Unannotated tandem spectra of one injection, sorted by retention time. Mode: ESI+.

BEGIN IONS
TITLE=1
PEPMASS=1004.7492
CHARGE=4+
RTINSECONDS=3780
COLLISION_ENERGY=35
917.849 706
922.958 666
944.484 472
1017.625 462
1090.813 822
1091.515 999
1141.990 577
1227.612 726
1228.311 745
1384.440 499
END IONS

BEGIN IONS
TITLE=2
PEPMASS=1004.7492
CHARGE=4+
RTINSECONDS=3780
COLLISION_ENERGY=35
681.260 397
824.510 299
825.477 247
843.181 807
869.284 219
986.091 999
1081.506 935
1093.064 240
1129.622 215
1371.813 341
END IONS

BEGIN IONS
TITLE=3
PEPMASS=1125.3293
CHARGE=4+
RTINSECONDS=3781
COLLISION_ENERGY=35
656.734 111
657.421 128
713.694 131
714.457 233
1024.252 190
1378.979 84
1379.582 122
1534.554 152
1535.200 653
1535.864 999
END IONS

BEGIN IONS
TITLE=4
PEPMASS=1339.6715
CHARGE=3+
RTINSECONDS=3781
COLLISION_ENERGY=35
777.101 162
1371.753 999
1420.776 145
1421.588 386
1422.458 211
1478.046 291
1478.690 451
1479.329 487
1621.484 924
1622.330 750
END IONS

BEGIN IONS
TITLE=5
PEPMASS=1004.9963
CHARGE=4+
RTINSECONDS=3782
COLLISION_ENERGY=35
782.299 368
843.415 290
918.184 285
948.368 312
986.105 229
1079.213 273
1080.296 342
1081.444 999
1200.243 350
1215.828 658
END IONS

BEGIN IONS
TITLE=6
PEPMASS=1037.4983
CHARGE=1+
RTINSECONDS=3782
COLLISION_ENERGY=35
839.469 180
983.294 83
1001.281 999
1019.328 723
END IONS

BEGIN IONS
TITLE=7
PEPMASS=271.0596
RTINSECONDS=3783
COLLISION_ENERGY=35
152.973 490
193.054 116
203.052 661
214.954 109
225.029 235
229.125 161
239.179 66
243.132 170
252.131 184
253.105 999
END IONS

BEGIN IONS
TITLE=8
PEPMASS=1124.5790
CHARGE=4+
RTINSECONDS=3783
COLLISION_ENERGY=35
656.948 204
714.186 369
1023.798 339
1024.808 105
1378.985 157
1379.601 210
1427.714 118
1535.078 884
1535.847 999
1536.866 93
END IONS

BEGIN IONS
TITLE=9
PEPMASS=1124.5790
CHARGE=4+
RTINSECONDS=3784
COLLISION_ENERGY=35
657.198 115
713.665 122
714.318 138
715.067 50
1023.987 160
1379.685 55
1427.660 60
1534.795 133
1535.781 999
1593.128 51
END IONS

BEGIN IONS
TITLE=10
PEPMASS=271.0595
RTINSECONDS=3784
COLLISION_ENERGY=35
144.860 59
153.005 407
203.093 569
211.193 50
225.063 109
227.189 51
229.104 155
230.108 50
243.163 71
253.192 999
END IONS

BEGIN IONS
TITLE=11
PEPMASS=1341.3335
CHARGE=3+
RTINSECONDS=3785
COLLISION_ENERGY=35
776.994 139
1045.233 81
1371.979 727
1421.897 240
1422.640 147
1478.604 340
1479.268 390
1480.011 138
1621.400 206
1622.288 999
END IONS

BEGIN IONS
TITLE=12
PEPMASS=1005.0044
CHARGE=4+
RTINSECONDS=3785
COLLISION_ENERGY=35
843.148 419
917.387 571
985.123 343
986.281 615
1080.233 305
1091.565 999
1119.244 291
1129.161 318
1141.903 596
1198.903 565
END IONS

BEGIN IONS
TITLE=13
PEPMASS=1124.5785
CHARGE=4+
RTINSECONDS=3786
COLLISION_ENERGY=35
656.980 266
705.291 98
713.672 269
714.393 329
1024.056 322
1062.291 93
1379.366 133
1535.021 683
1535.705 999
1536.326 671
END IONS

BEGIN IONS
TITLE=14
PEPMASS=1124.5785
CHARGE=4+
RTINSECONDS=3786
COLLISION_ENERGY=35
656.622 114
657.596 110
713.963 376
714.765 93
1024.130 134
1378.752 92
1379.975 82
1429.220 68
1534.920 999
1535.922 588
END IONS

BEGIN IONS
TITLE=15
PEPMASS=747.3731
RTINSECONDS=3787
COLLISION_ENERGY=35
567.356 203
585.335 999
729.248 90
END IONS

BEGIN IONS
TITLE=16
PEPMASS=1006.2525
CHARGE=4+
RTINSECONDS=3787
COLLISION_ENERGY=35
628.312 387
923.275 385
946.669 545
948.266 353
986.647 503
987.683 317
1081.830 999
1131.120 324
1169.857 573
1215.573 431
END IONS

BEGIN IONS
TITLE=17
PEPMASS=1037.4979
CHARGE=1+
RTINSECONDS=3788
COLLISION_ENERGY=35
822.569 44
840.240 163
858.237 48
862.295 44
908.372 40
984.142 44
1002.327 999
1019.804 153
1020.438 660
END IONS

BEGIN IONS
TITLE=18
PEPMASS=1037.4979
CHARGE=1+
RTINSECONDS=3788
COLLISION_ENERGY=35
840.215 168
858.246 49
984.675 48
1002.259 756
1020.296 999
END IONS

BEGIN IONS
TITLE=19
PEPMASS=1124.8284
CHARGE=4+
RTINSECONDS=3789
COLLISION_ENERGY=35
657.529 185
704.109 127
713.302 188
714.038 409
1023.420 136
1378.365 160
1379.210 133
1534.179 844
1535.035 999
1535.899 338
END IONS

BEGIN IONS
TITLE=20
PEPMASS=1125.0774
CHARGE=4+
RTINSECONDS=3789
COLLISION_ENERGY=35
656.471 61
657.296 74
713.613 174
714.455 151
1023.824 253
1379.370 80
1426.814 69
1534.531 495
1535.537 999
1591.805 53
END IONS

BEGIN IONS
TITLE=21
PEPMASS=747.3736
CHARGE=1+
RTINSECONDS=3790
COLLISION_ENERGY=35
567.413 229
585.368 999
729.372 100
END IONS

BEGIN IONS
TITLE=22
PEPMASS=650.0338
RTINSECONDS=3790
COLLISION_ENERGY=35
271.060 426
329.021 177
403.119 174
412.128 208
521.003 239
567.347 229
569.215 188
611.745 169
614.497 280
631.260 999
END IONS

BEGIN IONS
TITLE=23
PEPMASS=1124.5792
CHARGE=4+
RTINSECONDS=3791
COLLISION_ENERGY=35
647.736 80
656.246 152
656.850 87
657.481 132
713.735 328
1023.359 182
1061.719 130
1534.094 308
1534.958 999
1535.760 277
END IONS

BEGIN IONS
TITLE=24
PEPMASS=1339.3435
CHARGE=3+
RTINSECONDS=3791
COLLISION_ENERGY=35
1383.469 491
1384.275 594
1477.543 901
1478.408 521
1491.055 748
1620.124 547
1620.784 999
1621.385 677
1633.612 977
1634.565 646
END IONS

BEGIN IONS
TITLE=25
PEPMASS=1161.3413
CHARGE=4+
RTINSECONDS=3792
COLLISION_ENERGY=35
837.172 302
886.782 327
937.271 470
972.701 399
973.378 399
1348.760 540
1349.691 999
1385.819 493
1435.422 296
1485.268 427
END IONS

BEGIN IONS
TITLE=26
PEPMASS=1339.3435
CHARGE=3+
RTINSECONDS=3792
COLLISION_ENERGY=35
777.050 238
1371.439 701
1372.351 999
1422.461 630
1478.586 776
1479.192 669
1479.934 456
1621.533 752
1622.197 952
1622.850 639
END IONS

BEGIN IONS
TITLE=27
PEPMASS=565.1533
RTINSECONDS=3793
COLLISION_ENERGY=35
271.057 999
403.138 55
433.100 412
END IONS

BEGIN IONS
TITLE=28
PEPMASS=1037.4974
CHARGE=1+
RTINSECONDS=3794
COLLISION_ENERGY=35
841.430 107
873.305 46
959.641 51
1002.691 90
1003.349 712
1019.132 49
1020.672 43
1021.343 999
END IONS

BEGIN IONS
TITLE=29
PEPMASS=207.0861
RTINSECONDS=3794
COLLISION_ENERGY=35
68.914 57
88.927 172
110.949 77
133.058 375
145.144 183
146.938 220
150.976 703
176.013 100
179.066 142
188.963 999
END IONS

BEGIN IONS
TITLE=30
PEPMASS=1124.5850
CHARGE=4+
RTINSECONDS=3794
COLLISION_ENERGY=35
655.494 128
656.737 143
704.312 108
712.871 112
713.509 320
1023.532 410
1426.512 114
1534.118 956
1535.011 999
1591.730 176
END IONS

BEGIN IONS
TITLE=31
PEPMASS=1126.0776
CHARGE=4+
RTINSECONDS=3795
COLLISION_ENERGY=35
657.478 177
713.749 82
714.437 491
1024.843 251
1062.773 104
1380.266 137
1427.643 83
1535.986 999
1536.754 618
1537.542 317
END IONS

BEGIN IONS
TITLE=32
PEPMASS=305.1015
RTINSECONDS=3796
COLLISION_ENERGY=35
202.994 999
END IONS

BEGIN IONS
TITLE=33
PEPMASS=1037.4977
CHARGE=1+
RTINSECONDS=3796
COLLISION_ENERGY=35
841.213 144
863.340 50
873.344 62
1003.405 663
1020.737 52
1021.410 999
END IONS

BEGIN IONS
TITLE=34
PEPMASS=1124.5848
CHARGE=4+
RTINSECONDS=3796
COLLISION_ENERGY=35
656.734 121
657.559 151
713.574 150
714.493 390
1024.173 280
1024.906 108
1380.097 258
1535.562 745
1536.413 999
1537.550 95
END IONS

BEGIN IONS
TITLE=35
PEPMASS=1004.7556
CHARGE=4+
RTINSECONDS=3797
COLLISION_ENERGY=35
872.203 228
914.587 250
931.766 245
948.284 812
1081.018 402
1082.251 999
1093.809 274
1143.697 214
1169.891 592
1219.007 232
END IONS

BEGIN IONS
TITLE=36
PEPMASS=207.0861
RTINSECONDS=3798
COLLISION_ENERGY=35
88.988 208
111.000 53
128.895 205
132.972 425
145.042 263
146.877 180
151.031 748
176.018 67
179.099 87
189.006 999
END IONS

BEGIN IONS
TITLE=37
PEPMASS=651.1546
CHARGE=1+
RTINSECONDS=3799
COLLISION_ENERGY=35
271.064 999
433.053 45
519.180 603
565.037 44
END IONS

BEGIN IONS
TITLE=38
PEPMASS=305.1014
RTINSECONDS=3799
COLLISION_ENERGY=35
202.947 999
END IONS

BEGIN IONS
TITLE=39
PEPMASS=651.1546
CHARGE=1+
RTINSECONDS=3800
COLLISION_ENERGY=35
271.023 946
272.100 999
434.022 41
476.201 47
519.254 364
520.159 713
566.192 76
END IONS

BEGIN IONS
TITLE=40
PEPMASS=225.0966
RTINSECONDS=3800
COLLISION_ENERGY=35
147.025 68
165.064 155
179.142 244
182.932 137
184.000 207
189.137 93
196.973 204
207.063 999
208.032 92
209.039 244
END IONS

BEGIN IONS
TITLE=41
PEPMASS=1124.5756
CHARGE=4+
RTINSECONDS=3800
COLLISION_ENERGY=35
657.189 122
714.017 408
714.838 205
1024.155 276
1025.021 95
1379.609 242
1534.976 251
1535.674 917
1536.404 999
1537.222 90
END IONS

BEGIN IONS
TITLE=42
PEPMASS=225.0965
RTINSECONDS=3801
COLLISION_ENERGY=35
147.022 71
165.068 124
179.098 208
183.020 140
183.912 179
188.993 117
197.143 195
207.099 999
208.092 84
208.977 241
END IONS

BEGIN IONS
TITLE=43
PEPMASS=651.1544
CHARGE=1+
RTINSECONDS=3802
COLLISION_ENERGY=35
271.021 999
272.141 912
434.130 101
476.245 49
519.121 285
520.140 957
566.107 64
633.959 46
END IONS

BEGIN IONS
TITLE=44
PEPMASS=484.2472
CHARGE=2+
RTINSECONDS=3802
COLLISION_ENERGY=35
264.078 122
402.627 271
403.383 999
448.001 45
465.959 63
467.086 71
475.038 112
545.076 65
804.482 148
805.466 588
END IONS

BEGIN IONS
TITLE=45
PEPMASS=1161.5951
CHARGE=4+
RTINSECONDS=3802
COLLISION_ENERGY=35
887.536 430
937.294 660
972.402 318
973.459 627
1349.015 973
1349.912 999
1385.834 529
1435.446 378
1436.160 252
1485.960 285
END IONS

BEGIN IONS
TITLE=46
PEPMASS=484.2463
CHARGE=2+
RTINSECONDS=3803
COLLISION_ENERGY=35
263.876 337
402.738 999
403.424 776
404.356 67
465.932 131
466.542 92
474.809 137
545.131 110
804.357 352
805.364 890
END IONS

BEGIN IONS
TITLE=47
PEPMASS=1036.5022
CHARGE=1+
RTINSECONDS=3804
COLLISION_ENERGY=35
766.523 44
886.675 57
1000.319 301
1017.592 60
1018.301 999
END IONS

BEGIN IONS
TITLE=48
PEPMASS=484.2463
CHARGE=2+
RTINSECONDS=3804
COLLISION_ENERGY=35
264.061 209
403.303 999
403.955 65
466.278 66
545.253 81
805.397 784
806.379 53
END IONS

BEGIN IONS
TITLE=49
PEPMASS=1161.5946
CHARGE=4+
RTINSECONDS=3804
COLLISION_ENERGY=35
836.548 315
887.084 288
937.443 329
964.072 265
973.170 520
1348.980 999
1349.660 424
1384.938 386
1435.568 229
1485.329 192
END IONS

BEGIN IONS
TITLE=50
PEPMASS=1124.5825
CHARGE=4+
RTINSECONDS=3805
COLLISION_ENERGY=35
599.703 100
656.159 272
704.886 211
713.199 428
714.341 241
1023.431 238
1061.446 156
1379.027 105
1533.998 625
1534.793 999
END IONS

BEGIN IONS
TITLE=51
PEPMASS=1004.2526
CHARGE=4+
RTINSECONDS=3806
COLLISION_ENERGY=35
843.307 560
923.192 449
985.629 999
1044.723 441
1080.897 499
1081.627 439
1091.825 487
1142.203 578
1199.136 581
1384.009 479
END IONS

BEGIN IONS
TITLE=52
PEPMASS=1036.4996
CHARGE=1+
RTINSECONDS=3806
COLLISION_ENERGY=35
865.239 57
1000.321 307
1018.306 999
END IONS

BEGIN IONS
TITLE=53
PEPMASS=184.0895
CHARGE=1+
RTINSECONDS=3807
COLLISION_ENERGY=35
123.958 76
129.876 74
141.892 110
142.840 163
148.060 586
155.849 71
165.911 999
END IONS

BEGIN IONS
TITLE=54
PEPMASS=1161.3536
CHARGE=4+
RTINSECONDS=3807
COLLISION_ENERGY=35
836.964 484
886.675 442
936.836 245
972.676 807
1348.918 999
1349.550 982
1385.413 515
1434.905 217
1435.901 264
1485.067 405
END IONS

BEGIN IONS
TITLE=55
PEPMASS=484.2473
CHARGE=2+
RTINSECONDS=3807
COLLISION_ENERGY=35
264.167 122
403.311 999
457.392 53
466.211 110
475.288 82
544.899 42
805.311 485
806.411 91
END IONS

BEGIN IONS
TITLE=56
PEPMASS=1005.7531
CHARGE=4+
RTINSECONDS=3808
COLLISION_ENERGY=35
549.220 387
938.690 526
948.095 517
981.227 652
987.495 401
1081.391 999
1129.106 468
1142.438 945
1169.568 572
1216.150 425
END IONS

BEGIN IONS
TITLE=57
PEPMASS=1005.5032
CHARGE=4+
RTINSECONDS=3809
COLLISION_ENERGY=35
895.386 735
917.461 500
918.338 554
923.350 999
985.673 466
1081.279 944
1091.476 750
1092.314 863
1229.300 431
1249.438 416
END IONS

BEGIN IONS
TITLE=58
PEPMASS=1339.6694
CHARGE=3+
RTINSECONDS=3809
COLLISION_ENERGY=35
1371.026 414
1371.749 244
1421.230 400
1477.588 293
1478.242 546
1478.963 403
1491.776 203
1620.935 999
1621.803 365
1634.448 335
END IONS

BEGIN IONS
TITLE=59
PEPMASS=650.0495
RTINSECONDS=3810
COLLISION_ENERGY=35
271.107 999
272.195 290
498.789 240
550.416 341
559.526 287
575.550 375
605.349 252
616.927 266
631.300 664
632.060 477
END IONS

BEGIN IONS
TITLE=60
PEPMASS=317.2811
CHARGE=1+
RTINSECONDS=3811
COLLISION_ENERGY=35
263.271 94
281.273 648
299.239 999
END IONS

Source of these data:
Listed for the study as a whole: Petroselinum crispum, blank sample
Instrument: LTQ-FT (Thermo Fisher Scientific)
This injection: organism: Petroselinum crispum; tissue: shoot; treatment: greenhouse grown, 15N labeled; cultivar: Paramount
Study: LC-MS analysis of parsley
